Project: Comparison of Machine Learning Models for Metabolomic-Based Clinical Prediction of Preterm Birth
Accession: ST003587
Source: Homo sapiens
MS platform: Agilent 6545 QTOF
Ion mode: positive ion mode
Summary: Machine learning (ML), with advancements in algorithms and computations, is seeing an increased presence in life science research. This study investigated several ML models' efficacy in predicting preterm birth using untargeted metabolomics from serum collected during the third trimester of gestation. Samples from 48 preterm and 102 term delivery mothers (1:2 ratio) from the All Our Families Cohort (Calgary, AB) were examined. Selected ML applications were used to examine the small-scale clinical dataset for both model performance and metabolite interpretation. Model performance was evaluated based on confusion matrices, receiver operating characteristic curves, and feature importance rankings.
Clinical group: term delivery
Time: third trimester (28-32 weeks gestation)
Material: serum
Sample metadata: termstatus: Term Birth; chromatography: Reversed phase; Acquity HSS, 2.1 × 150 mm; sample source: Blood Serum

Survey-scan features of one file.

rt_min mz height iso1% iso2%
4.80 270.139 8.1e2 - -
4.80 273.126 7.2e2 - -
4.80 267.155 6.9e2 - -
4.81 666.269 1.8e3 58 -
4.81 886.010 1.1e3 - -
4.81 158.117 7.1e2 - -
4.81 432.707 1.6e3 36 -
4.81 655.279 1.3e3 61 -
4.81 895.014 1.2e3 101 -
4.81 451.680 1.2e3 52 -
4.81 301.456 9.9e2 56 -
4.81 405.758 8.8e2 - -
4.81 190.083 8.6e2 - -
4.81 698.403 8.0e2 - -
4.81 211.143 7.9e2 - -
4.81 161.057 7.4e2 - -
4.82 251.124 4.7e3 13 -
4.82 864.407 3.1e3 41 -
4.82 306.205 2.9e3 17 -
4.82 941.544 1.1e3 - -
4.82 951.050 1.1e3 - -
4.82 791.456 6.8e2 85 -
4.82 165.088 3.5e3 11 -
4.82 197.078 1.3e3 - -
4.82 580.344 1.0e3 - -
4.83 318.164 4.6e3 22 -
4.83 613.339 4.4e3 26 -
4.83 215.125 1.7e3 - -
4.83 886.512 1.4e3 55 -
4.83 275.124 1.1e3 - -
4.83 416.284 1.1e3 - -
4.83 197.048 7.4e2 - -
4.83 219.060 6.7e2 - -
4.84 950.548 1.1e3 60 -
4.84 203.066 1.1e3 - -
4.84 782.449 8.2e2 - -
4.84 753.937 7.8e2 - -
4.84 837.482 6.7e2 89 -
4.84 191.067 1.9e3 - -
4.84 95.085 1.6e3 - -
4.84 538.808 1.6e3 - -
4.84 224.125 1.5e3 - -
4.84 483.274 1.4e3 22 -
4.84 997.579 1.1e3 - -
4.84 263.086 9.1e2 - -
4.84 140.546 7.9e2 - -
4.84 419.223 6.8e2 - -
4.84 144.549 6.7e2 - -
4.85 201.111 2.0e3 - -
4.85 123.080 1.9e3 15 -
4.85 109.101 1.5e3 - -
4.85 151.075 1.3e3 - -
4.85 942.045 9.7e2 89 -
4.86 212.125 2.7e3 - -
4.86 297.179 6.9e2 - -
4.86 317.156 2.8e3 - -
4.86 271.114 2.3e3 - -
4.86 355.210 1.6e3 25 -
4.86 137.059 1.0e3 - -
4.86 247.054 9.5e2 - -
4.86 263.124 7.8e2 - -
4.86 754.438 7.0e2 40 -
4.87 172.133 3.1e3 17 -
4.87 209.114 2.7e3 - -
4.87 957.571 2.0e3 49 -
4.87 788.465 1.4e3 - -
4.87 231.122 9.0e2 - -
4.87 347.160 7.8e2 - -
4.87 893.516 7.7e2 - -
4.87 483.775 7.1e2 - -
4.87 527.817 7.0e2 - -
4.87 846.505 2.6e3 48 -
4.87 461.292 8.2e2 61 -
4.87 273.129 7.6e2 - -
4.88 168.057 9.7e2 - -
4.88 352.164 5.2e3 17 -
4.88 360.174 1.4e3 35 -
4.88 697.359 7.0e2 - -
4.89 372.224 1.7e3 26 -
4.89 594.343 1.7e3 29 -
4.89 315.136 1.6e3 - -
4.89 226.112 8.1e2 - -
4.89 140.107 1.2e3 - -
4.89 227.088 1.0e3 - -
4.89 162.089 9.3e2 - -
4.89 809.471 8.2e2 - -
4.90 539.305 3.5e3 19 -
4.90 182.087 1.9e3 - -
4.90 213.110 9.5e2 - -
4.90 997.077 7.6e2 97 -
4.91 865.004 7.0e2 104 -
4.91 239.124 4.6e3 - -
4.91 703.412 7.9e2 52 -
4.91 325.220 7.0e2 - -
4.92 900.528 8.0e2 - -
4.92 182.190 1.4e3 - -
4.92 594.844 1.3e3 - -
4.92 483.287 1.1e3 29 -
4.93 268.151 3.8e3 14 -
4.93 217.154 3.4e3 12 -
4.93 227.125 2.1e3 - -
4.93 337.699 7.0e2 - -
4.93 516.827 6.7e2 87 -
4.93 340.177 4.5e3 34 -
4.93 199.094 3.2e3 - -
4.93 657.366 2.2e3 31 -
4.93 297.093 1.3e3 - -
4.93 899.532 9.7e2 - -
4.93 329.185 9.0e2 - -
4.94 383.195 8.4e2 - -
4.95 435.218 2.0e3 19 -
4.95 178.086 1.1e3 - -
4.96 649.876 1.7e3 88 -
4.96 238.143 1.5e3 - -
4.96 345.187 1.2e3 - -
4.97 169.086 1.6e3 - -
4.97 191.115 1.3e3 - -
4.97 279.180 1.3e3 - -
4.97 705.412 1.7e3 - -
4.97 109.064 1.2e3 - -
4.97 140.094 9.9e2 - -
4.97 183.101 9.8e2 - -
4.98 382.187 1.4e3 34 -
4.98 636.370 9.1e2 - -
4.98 207.062 7.4e2 - -
4.98 460.310 9.1e2 - -
4.98 184.133 7.9e2 - -
4.99 211.130 2.7e3 14 -
4.99 165.089 1.2e3 - -
4.99 213.146 1.0e3 - -
4.99 263.124 1.0e3 - -
4.99 706.413 6.9e2 - -
4.99 816.980 1.3e3 - -
4.99 222.111 7.3e2 - -
5.00 179.064 4.0e3 12 -
5.00 207.099 4.6e3 - -
5.00 144.043 8.3e2 - -
5.01 231.122 2.6e3 14 -
5.01 221.114 1.7e3 - -
5.01 204.103 1.2e3 - -
5.02 164.557 1.5e3 21 -
5.02 196.094 1.4e3 - -
5.02 583.328 1.4e3 - -
5.02 175.073 2.3e3 - -
5.02 816.479 1.6e3 54 -
5.02 760.944 1.5e3 101 -
5.02 705.912 1.2e3 - -
5.02 372.224 1.0e3 - -
5.03 362.189 4.1e3 32 -
5.03 701.391 1.3e3 43 -
5.03 873.014 8.9e2 62 -
5.03 359.712 7.8e2 - -
5.03 219.062 6.8e2 - -
5.03 761.947 7.2e2 61 -
5.04 111.080 2.2e3 - -
5.04 279.119 1.9e3 - -
5.04 221.077 9.1e2 - -
5.04 872.012 1.3e3 - -
5.04 153.090 1.2e3 - -
5.05 361.182 3.2e3 - -
5.05 181.083 2.9e3 - -
5.05 235.093 2.3e3 20 -
5.05 114.091 1.9e3 - -
5.05 927.547 1.2e3 66 -
5.07 386.273 1.0e3 - -
5.07 404.200 9.5e2 46 -
5.07 984.082 7.4e2 69 -
5.08 199.094 4.2e3 9 -
5.08 872.515 1.5e3 - -
5.08 244.107 7.4e2 - -
5.09 401.176 1.7e3 19 -
5.09 359.166 1.3e3 - -
5.09 479.244 1.2e3 23 -
5.09 983.582 1.2e3 - -
5.09 83.085 8.4e2 - -
5.09 177.088 3.2e3 11 -
5.09 257.172 1.4e3 - -
5.09 149.551 6.8e2 - -
5.10 281.174 3.5e3 18 -
5.10 279.083 2.6e3 - -
5.10 150.089 2.5e3 - -
5.10 335.137 4.3e3 14 -
5.10 145.070 3.1e3 - -
5.10 212.059 2.7e3 - -
5.10 167.594 1.1e3 - -
5.10 139.022 7.9e2 - -
5.10 259.151 7.0e2 - -
5.11 251.184 5.1e3 14 -
5.11 124.557 3.8e3 - -
5.11 325.170 7.5e2 - -
5.11 381.725 6.8e2 48 -
5.12 287.145 2.7e3 - -
5.12 384.203 2.6e3 34 -
5.12 928.048 1.3e3 - -
5.12 983.080 9.5e2 - -
5.12 389.213 9.4e2 - -
5.12 745.418 6.8e2 - -
5.12 104.044 2.5e3 - -
5.13 207.062 2.4e3 15 -
5.13 233.114 1.1e3 - -
